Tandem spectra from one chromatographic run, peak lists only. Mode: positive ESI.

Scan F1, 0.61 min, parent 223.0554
223.057/23%, 221.057/12%, 219.873/15%, 212.879/13%, 203.879/11%,
201.863/11%, 192.891/11%, 189.822/11%, 187.092/45%, 186.089/94%,
185.082/93%, 182.095/12%, 176.933/11%, 170.074/20%, 169.066/36%,
168.055/18%, 161.968/10%, 159.075/19%, 158.064/10%, 144.995/13%,
142.085/11%, 141.957/11%, 139.976/10%, 138.986/10%, 131.074/11%,
121.081/20%, 120.081/79%, 118.031/11%, 114.030/14%, 113.960/11%,
109.074/11%, 108.067/100%, 107.059/38%, 103.052/62%, 101.883/13%,
92.048/13%

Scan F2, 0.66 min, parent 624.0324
622.029/100%, 558.015/4%, 540.005/12%, 477.988/5%

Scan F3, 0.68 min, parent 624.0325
622.029/100%, 558.016/4%, 540.004/11%, 477.988/5%

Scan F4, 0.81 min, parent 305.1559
305.155/100%, 250.153/8%, 238.082/8%, 220.047/8%, 217.862/9%,
210.032/9%, 203.144/8%, 200.994/8%, 200.059/8%, 192.891/10%,
188.933/9%, 188.016/9%, 187.973/9%, 186.088/9%, 185.085/10%,
180.030/8%, 177.892/9%, 176.086/10%, 175.122/10%, 173.063/8%,
170.061/9%, 162.880/8%, 159.112/12%, 159.091/14%, 146.058/13%,
143.858/8%, 138.046/9%, 136.934/8%, 136.077/9%, 133.084/8%,
132.083/12%, 122.074/9%, 117.056/8%, 113.107/9%, 108.064/11%,
97.990/8%

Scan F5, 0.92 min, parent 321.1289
295.102/10%, 277.097/52%, 252.076/19%, 251.080/55%, 246.145/12%,
243.889/10%, 236.893/9%, 235.107/10%, 234.982/10%, 233.071/100%,
224.998/9%, 215.056/19%, 207.053/17%, 206.027/9%, 205.036/19%,
204.006/10%, 193.026/10%, 190.050/11%, 189.065/19%, 189.042/52%,
188.071/17%, 186.018/10%, 181.039/13%, 180.107/10%, 173.097/10%,
171.969/9%, 170.071/11%, 163.026/41%, 155.017/9%, 148.935/10%,
145.016/54%, 144.082/10%, 136.062/17%, 132.066/11%, 126.055/10%,
100.990/17%

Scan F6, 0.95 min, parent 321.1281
321.129/13%, 303.141/12%, 278.096/14%, 277.096/70%, 253.047/11%,
251.077/50%, 242.078/10%, 233.068/61%, 231.861/10%, 231.057/17%,
225.070/10%, 210.958/10%, 209.831/10%, 209.111/13%, 207.082/17%,
207.053/45%, 197.062/13%, 189.075/13%, 189.046/59%, 188.070/26%,
188.033/10%, 178.059/11%, 172.864/10%, 171.159/11%, 164.105/11%,
163.027/57%, 161.012/13%, 146.060/29%, 145.016/100%, 144.959/12%,
129.102/16%, 118.999/10%, 110.071/10%, 104.057/11%, 101.993/11%,
100.992/35%

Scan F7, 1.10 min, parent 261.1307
261.131/100%, 250.874/7%, 245.827/6%, 232.909/6%, 216.123/7%,
213.114/5%, 206.167/7%, 206.067/6%, 189.032/5%, 187.924/5%,
186.890/6%, 186.086/7%, 179.076/10%, 178.866/5%, 178.019/6%,
173.972/7%, 169.996/9%, 168.930/5%, 166.977/6%, 160.014/6%,
151.117/5%, 148.991/5%, 148.967/6%, 146.986/5%, 142.062/7%,
140.974/6%, 133.004/6%, 131.049/6%, 130.949/5%, 130.084/6%,
127.943/5%, 113.029/5%, 108.951/5%, 101.014/6%, 96.083/9%,
93.018/8%

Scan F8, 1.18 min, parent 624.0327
622.029/100%, 540.005/13%, 477.988/5%

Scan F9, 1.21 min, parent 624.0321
622.029/100%, 558.016/4%, 540.004/12%, 477.988/5%

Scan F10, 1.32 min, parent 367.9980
347.175/11%, 340.218/11%, 338.811/14%, 336.138/12%, 322.123/25%,
321.123/93%, 307.867/12%, 293.802/13%, 289.017/13%, 288.241/13%,
283.047/13%, 278.097/53%, 277.094/100%, 267.180/12%, 264.109/15%,
259.085/17%, 254.145/12%, 251.082/31%, 233.070/82%, 225.022/11%,
215.055/13%, 207.054/48%, 189.042/64%, 183.032/13%, 177.039/12%,
173.969/16%, 167.149/13%, 166.058/18%, 163.026/32%, 150.931/11%,
145.038/14%, 145.016/17%, 133.015/16%, 123.111/12%, 111.040/12%,
105.075/11%

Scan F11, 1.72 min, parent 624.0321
622.029/100%, 540.004/12%, 477.987/5%

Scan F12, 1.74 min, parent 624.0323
622.029/100%, 558.015/4%, 540.005/11%, 477.988/5%

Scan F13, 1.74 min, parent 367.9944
364.695/9%, 345.208/8%, 322.131/25%, 321.122/100%, 317.895/8%,
305.862/10%, 278.094/19%, 277.095/71%, 271.939/10%, 267.844/8%,
259.083/22%, 253.082/8%, 251.083/21%, 237.132/9%, 235.084/9%,
233.069/79%, 232.057/9%, 231.056/9%, 213.765/8%, 208.061/11%,
207.052/49%, 204.066/8%, 189.042/51%, 188.977/9%, 179.113/8%,
175.148/9%, 166.062/14%, 163.026/24%, 157.901/8%, 146.024/9%,
145.018/33%, 129.101/18%, 125.017/8%, 116.961/8%, 100.991/16%,
84.918/10%

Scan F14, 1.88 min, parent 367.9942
362.758/11%, 322.120/14%, 321.206/10%, 321.122/66%, 308.862/10%,
306.857/9%, 295.104/14%, 278.097/15%, 277.096/59%, 259.084/14%,
252.083/15%, 251.141/8%, 251.078/69%, 233.068/100%, 231.921/8%,
221.811/8%, 215.060/17%, 207.099/10%, 207.052/37%, 205.035/11%,
199.127/9%, 189.044/55%, 185.092/9%, 181.037/12%, 176.104/9%,
169.049/9%, 166.862/12%, 163.028/29%, 158.982/12%, 158.116/8%,
154.940/9%, 145.046/9%, 145.016/21%, 136.059/8%, 77.001/9%,
66.931/11%

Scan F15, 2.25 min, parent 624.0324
622.029/100%, 558.014/4%, 540.005/13%, 477.988/5%

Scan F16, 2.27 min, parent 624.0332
622.028/100%, 558.014/5%, 540.005/14%, 477.988/6%

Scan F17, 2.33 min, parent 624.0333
622.029/100%, 558.016/5%, 540.005/13%, 477.988/5%, 393.970/4%

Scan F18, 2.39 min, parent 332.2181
328.832/7%, 308.876/8%, 288.886/8%, 281.094/8%, 279.862/8%,
272.877/7%, 269.137/7%, 258.112/6%, 247.038/7%, 226.124/8%,
223.073/7%, 217.047/9%, 214.125/7%, 211.183/8%, 202.060/7%,
201.123/12%, 182.121/9%, 174.158/10%, 174.130/8%, 173.971/7%,
173.128/100%, 170.959/7%, 168.979/7%, 166.944/7%, 148.061/8%,
147.063/7%, 139.073/8%, 137.967/6%, 129.101/7%, 128.106/12%,
120.079/9%, 118.066/8%, 112.086/7%, 110.095/14%, 102.055/7%,
101.068/6%

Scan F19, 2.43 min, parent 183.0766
181.038/12%, 177.002/9%, 168.022/9%, 165.128/9%, 163.026/31%,
161.905/8%, 161.062/11%, 160.905/10%, 159.961/11%, 154.043/11%,
145.016/33%, 143.000/8%, 142.899/9%, 141.956/16%, 141.047/11%,
139.048/15%, 136.077/10%, 134.939/8%, 131.972/9%, 130.047/14%,
128.984/11%, 128.939/9%, 126.965/11%, 126.043/10%, 124.988/8%,
118.938/9%, 117.038/9%, 116.971/11%, 113.962/15%, 112.988/8%,
104.988/9%, 100.988/28%, 98.968/15%, 98.937/10%, 97.968/100%,
95.972/23%

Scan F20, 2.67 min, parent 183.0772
181.036/25%, 175.027/10%, 168.027/9%, 163.026/95%, 162.024/12%,
161.062/23%, 157.019/10%, 148.053/16%, 147.025/9%, 145.016/100%,
143.002/25%, 140.057/10%, 139.051/58%, 138.086/10%, 135.043/12%,
133.015/9%, 126.044/35%, 126.021/10%, 119.003/29%, 118.948/11%,
117.034/10%, 116.987/12%, 116.967/14%, 114.034/13%, 113.964/17%,
113.034/12%, 113.016/12%, 104.029/20%, 102.985/12%, 100.991/89%,
100.950/9%, 100.933/23%, 98.972/18%, 97.969/45%, 96.997/10%,
95.026/23%

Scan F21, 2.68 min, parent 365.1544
365.157/100%, 359.247/9%, 348.387/8%, 304.063/8%, 285.138/8%,
277.092/12%, 264.116/8%, 234.912/7%, 233.071/11%, 231.158/7%,
229.015/8%, 222.116/7%, 221.124/8%, 208.109/7%, 208.083/9%,
204.083/7%, 202.983/8%, 200.096/10%, 189.041/8%, 185.179/7%,
183.075/8%, 181.109/10%, 181.034/8%, 162.997/8%, 148.111/7%,
144.063/8%, 143.122/9%, 139.029/8%, 136.074/15%, 135.029/8%,
134.072/8%, 129.106/8%, 126.980/7%, 120.079/7%, 76.950/8%,
74.019/7%

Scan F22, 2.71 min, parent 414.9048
412.214/11%, 408.238/12%, 398.217/19%, 381.118/11%, 336.113/11%,
331.222/10%, 327.172/11%, 325.186/12%, 315.162/18%, 301.211/11%,
299.194/12%, 299.168/18%, 284.123/18%, 254.127/11%, 244.128/12%,
228.169/17%, 226.116/17%, 218.146/15%, 213.161/24%, 201.128/18%,
194.128/15%, 186.127/31%, 185.163/64%, 185.092/19%, 184.104/11%,
168.091/10%, 167.084/15%, 164.085/15%, 160.829/12%, 157.096/52%,
147.109/13%, 141.102/54%, 138.125/14%, 133.091/13%, 129.101/100%,
129.064/11%

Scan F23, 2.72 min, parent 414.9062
369.210/12%, 345.174/11%, 327.171/12%, 315.164/16%, 309.154/15%,
300.185/12%, 299.188/12%, 284.122/30%, 283.136/12%, 254.117/11%,
244.127/25%, 238.120/11%, 230.150/11%, 226.118/34%, 219.153/10%,
218.149/31%, 216.099/21%, 214.118/13%, 213.159/25%, 212.137/17%,
209.091/14%, 201.123/30%, 198.127/15%, 195.083/11%, 186.168/12%,
186.123/13%, 185.163/58%, 185.090/22%, 177.098/12%, 173.127/12%,
169.096/20%, 157.095/52%, 141.099/29%, 129.101/100%, 111.067/11%,
110.071/10%

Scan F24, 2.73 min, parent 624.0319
622.029/100%, 558.015/4%, 540.005/13%, 477.988/5%

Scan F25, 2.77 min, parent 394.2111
394.217/38%, 350.219/25%, 347.187/20%, 344.672/18%, 329.174/32%,
328.157/18%, 327.160/29%, 319.140/42%, 312.171/29%, 311.171/20%,
307.134/24%, 301.132/21%, 299.175/29%, 277.139/34%, 274.154/20%,
266.162/22%, 212.108/18%, 209.102/53%, 187.086/21%, 186.089/39%,
185.127/25%, 177.126/20%, 169.058/30%, 167.087/19%, 166.057/25%,
159.090/22%, 158.092/55%, 156.075/63%, 155.094/24%, 148.121/20%,
147.075/30%, 141.066/27%, 136.075/23%, 129.100/50%, 110.070/100%,
99.057/19%

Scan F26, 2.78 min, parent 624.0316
622.029/100%, 558.015/5%, 540.005/13%, 477.988/7%

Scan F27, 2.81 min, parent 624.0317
622.029/100%, 540.005/12%, 477.989/4%

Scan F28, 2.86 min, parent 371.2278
350.997/8%, 335.192/8%, 331.114/9%, 330.951/9%, 314.079/13%,
311.102/8%, 305.949/10%, 278.149/8%, 269.114/9%, 257.162/8%,
248.978/8%, 229.918/8%, 228.891/8%, 221.142/8%, 210.084/8%,
203.122/16%, 195.125/9%, 189.062/8%, 179.111/9%, 177.111/40%,
173.026/8%, 167.093/10%, 166.128/10%, 161.001/8%, 141.137/10%,
141.066/8%, 136.075/15%, 134.088/14%, 133.116/14%, 133.084/100%,
129.101/18%, 120.079/16%, 118.978/8%, 111.074/9%, 110.070/16%,
86.076/10%

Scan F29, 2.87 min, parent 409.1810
409.181/100%, 392.195/12%, 391.195/19%, 360.247/8%, 352.320/8%,
343.202/10%, 341.334/8%, 339.220/15%, 336.186/9%, 321.017/9%,
311.172/8%, 294.137/11%, 283.877/9%, 283.146/12%, 282.148/9%,
259.145/9%, 241.171/8%, 237.132/16%, 230.069/9%, 227.052/9%,
223.105/9%, 211.108/8%, 203.975/9%, 192.099/8%, 186.124/15%,
176.067/9%, 170.061/18%, 161.092/9%, 157.100/16%, 142.068/8%,
136.067/9%, 134.987/8%, 132.101/8%, 129.103/20%, 110.073/9%,
109.063/9%

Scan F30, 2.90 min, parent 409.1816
409.184/100%, 396.300/7%, 392.196/14%, 391.195/8%, 363.708/8%,
361.218/8%, 361.173/9%, 359.268/9%, 359.241/11%, 354.177/8%,
341.233/11%, 335.134/9%, 311.133/10%, 277.097/15%, 266.125/7%,
255.024/8%, 243.101/7%, 241.100/7%, 237.133/7%, 229.114/8%,
227.115/8%, 226.149/7%, 213.082/10%, 173.982/8%, 163.039/10%,
162.946/8%, 159.089/7%, 157.136/8%, 145.077/8%, 144.073/9%,
136.065/8%, 129.106/11%, 120.080/13%, 110.073/7%, 107.084/8%,
102.054/7%

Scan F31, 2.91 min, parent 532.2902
532.291/100%, 490.266/5%, 425.223/5%, 359.236/5%, 342.207/6%,
287.141/20%, 266.159/6%, 251.151/5%, 246.158/9%, 230.129/5%,
229.130/20%, 217.134/5%, 209.102/5%, 203.071/7%, 201.122/5%,
199.107/5%, 187.106/5%, 185.129/8%, 177.031/5%, 176.118/6%,
175.118/33%, 175.070/7%, 174.057/6%, 173.127/7%, 169.132/8%,
166.059/8%, 158.093/10%, 157.058/5%, 146.061/8%, 145.060/6%,
133.061/6%, 114.065/7%, 112.085/5%, 111.070/5%, 110.070/15%,
104.057/7%

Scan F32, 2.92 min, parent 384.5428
371.222/10%, 341.271/12%, 339.210/8%, 325.696/8%, 312.157/13%,
312.132/8%, 283.176/11%, 278.115/9%, 254.713/9%, 254.131/8%,
253.162/11%, 236.096/12%, 233.090/32%, 228.137/8%, 226.120/11%,
225.121/9%, 214.131/8%, 209.091/14%, 201.121/13%, 200.139/17%,
177.110/20%, 174.130/10%, 173.128/78%, 169.106/16%, 155.117/14%,
152.080/12%, 139.090/8%, 137.078/14%, 136.075/100%, 133.085/46%,
129.102/24%, 128.104/14%, 119.048/22%, 115.957/9%, 111.063/8%,
91.051/10%

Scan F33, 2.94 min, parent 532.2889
532.290/100%, 514.281/6%, 432.748/5%, 359.239/4%, 348.194/6%,
342.214/11%, 287.141/21%, 261.155/4%, 259.148/4%, 253.791/5%,
249.157/5%, 246.154/8%, 237.141/4%, 229.128/27%, 214.099/5%,
204.133/7%, 201.124/6%, 185.131/5%, 176.119/5%, 175.119/33%,
174.133/6%, 174.057/6%, 173.128/26%, 159.089/6%, 158.092/17%,
157.129/8%, 146.062/5%, 136.073/16%, 130.047/6%, 129.102/7%,
116.069/15%, 115.084/6%, 112.085/5%, 110.070/7%, 94.048/4%,
59.933/4%

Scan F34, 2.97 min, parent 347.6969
336.218/9%, 336.164/14%, 308.170/24%, 303.194/11%, 290.165/16%,
280.182/11%, 268.164/12%, 248.110/12%, 247.116/12%, 237.130/13%,
219.131/21%, 210.121/13%, 209.141/19%, 209.102/28%, 206.094/15%,
203.114/14%, 189.118/24%, 181.110/10%, 179.020/10%, 175.118/13%,
170.060/9%, 169.132/9%, 169.096/20%, 166.059/15%, 158.061/11%,
155.094/13%, 141.100/22%, 138.065/17%, 137.032/10%, 136.084/13%,
132.100/11%, 132.082/12%, 129.101/14%, 120.084/17%, 110.091/19%,
110.070/100%

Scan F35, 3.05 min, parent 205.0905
205.093/6%, 190.043/7%, 189.042/65%, 187.031/8%, 184.083/5%,
183.077/31%, 181.037/13%, 177.043/6%, 174.079/5%, 163.061/6%,
163.026/65%, 161.064/51%, 161.010/10%, 157.017/7%, 152.059/5%,
149.007/7%, 148.056/6%, 147.051/6%, 147.014/7%, 146.019/8%,
145.016/100%, 142.999/10%, 139.050/70%, 130.044/5%, 126.044/17%,
124.989/9%, 124.090/5%, 119.000/12%, 117.036/10%, 113.033/8%,
104.984/6%, 104.032/8%, 101.997/5%, 100.990/38%, 98.976/12%,
81.879/6%

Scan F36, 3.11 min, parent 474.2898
464.250/23%, 417.216/17%, 388.208/16%, 374.188/17%, 373.212/17%,
304.182/21%, 290.022/15%, 285.167/17%, 272.157/32%, 270.158/16%,
255.153/30%, 254.146/65%, 227.076/22%, 214.128/18%, 203.139/25%,
201.094/23%, 199.145/31%, 186.118/20%, 185.049/18%, 175.118/27%,
174.092/34%, 173.090/74%, 171.149/24%, 171.111/59%, 169.103/23%,
168.078/15%, 158.090/19%, 155.079/18%, 145.096/92%, 143.117/100%,
136.075/30%, 132.084/24%, 130.067/24%, 129.104/23%, 116.074/26%,
110.070/17%

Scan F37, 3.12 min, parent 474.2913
432.237/16%, 405.141/18%, 388.208/16%, 387.216/16%, 343.171/20%,
304.189/16%, 285.157/29%, 272.158/41%, 255.147/20%, 254.152/25%,
228.130/16%, 226.114/22%, 215.114/19%, 207.113/18%, 203.140/40%,
202.083/42%, 201.125/16%, 198.085/24%, 197.098/18%, 191.081/19%,
186.123/19%, 183.110/26%, 175.119/19%, 173.091/100%, 172.113/18%,
171.145/18%, 171.113/28%, 159.114/19%, 159.089/19%, 145.096/60%,
143.116/59%, 141.103/16%, 133.084/18%, 120.080/17%, 113.070/16%,
110.070/15%

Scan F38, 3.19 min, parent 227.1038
227.105/19%, 221.083/12%, 211.050/13%, 207.052/91%, 205.091/34%,
201.998/13%, 189.043/80%, 185.929/15%, 183.079/47%, 182.054/14%,
181.036/23%, 177.042/14%, 174.071/14%, 172.031/12%, 167.021/22%,
164.024/12%, 163.028/67%, 161.063/92%, 156.971/12%, 153.942/12%,
148.057/12%, 145.041/12%, 145.016/100%, 140.964/11%, 140.055/13%,
139.051/49%, 126.044/11%, 120.952/13%, 118.999/22%, 115.002/12%,
105.075/16%, 104.030/35%, 102.987/12%, 100.989/48%, 100.934/11%,
98.992/19%

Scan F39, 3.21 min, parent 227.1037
227.102/32%, 225.059/28%, 223.053/12%, 216.865/12%, 207.052/58%,
205.092/28%, 190.048/12%, 189.043/100%, 183.104/12%, 183.074/18%,
177.044/15%, 167.942/12%, 167.103/13%, 166.062/11%, 164.029/13%,
163.946/12%, 163.026/69%, 161.064/52%, 151.843/15%, 148.056/12%,
145.927/28%, 145.016/81%, 139.051/46%, 139.033/13%, 135.941/17%,
135.047/12%, 126.043/23%, 119.001/31%, 116.929/14%, 115.002/13%,
113.964/12%, 113.033/12%, 107.055/13%, 100.991/32%, 97.968/12%,
95.024/13%

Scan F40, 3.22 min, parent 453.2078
453.208/100%, 442.282/7%, 442.183/5%, 440.246/4%, 435.212/8%,
428.280/4%, 418.736/5%, 413.243/5%, 360.259/5%, 358.707/5%,
351.675/4%, 345.012/5%, 343.177/8%, 341.234/5%, 297.123/5%,
286.923/4%, 272.109/4%, 271.074/5%, 270.963/5%, 266.155/6%,
215.089/4%, 213.158/6%, 213.016/4%, 206.096/4%, 186.124/5%,
171.115/6%, 156.077/8%, 152.054/7%, 139.125/4%, 136.079/4%,
130.061/5%, 129.102/8%, 120.080/9%, 118.075/4%, 110.118/4%,
110.069/6%

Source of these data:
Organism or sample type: Homo sapiens
Mass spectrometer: maXis
Material: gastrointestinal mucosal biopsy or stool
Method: aqueous extract, maXis
Title: Human dataset
